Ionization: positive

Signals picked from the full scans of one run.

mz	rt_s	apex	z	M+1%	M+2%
156.971	5	3.0e1	-	-	-
100.009	5	2.6e1	-	-	-
376.837	5	2.5e1	-	-	-
118.955	5	2.4e1	-	-	-
103.961	6	3.1e1	-	-	-
306.883	6	3.0e1	-	-	-
382.831	6	5.7e1	-	-	-
149.022	6	2.4e1	-	-	-
223.066	7	3.0e1	-	-	-
161.967	7	2.7e1	-	-	-
159.964	7	3.4e1	-	-	-
100.012	7	2.5e1	-	-	-
147.940	9	8.9e1	-	-	-
267.892	9	2.5e1	-	-	-
112.954	9	2.4e1	-	-	-
377.836	10	3.9e1	-	-	-
300.858	10	3.0e1	-	-	-
146.954	10	2.7e1	-	-	-
382.835	11	6.5e1	-	-	-
380.835	11	6.4e1	-	-	-
298.853	11	3.2e1	-	-	-
486.734	11	2.3e1	-	-	-
126.965	12	3.1e1	-	-	-
144.964	13	3.5e1	-	-	-
112.958	13	2.3e1	-	-	-
385.835	13	4.6e1	-	-	-
223.060	13	2.8e1	-	-	-
299.866	13	2.3e1	-	-	-
384.830	14	7.2e1	-	-	-
223.981	14	2.4e1	-	-	-
343.804	15	2.9e1	-	-	-
345.811	15	2.7e1	-	-	-
302.851	15	2.5e1	-	-	-
340.808	15	2.4e1	-	-	-
383.835	16	6.5e1	-	-	-
144.960	16	4.1e1	-	-	-
156.965	16	2.3e1	-	-	-
187.977	16	2.6e1	-	-	-
387.837	16	2.4e1	-	-	-
344.810	17	2.4e1	-	-	-
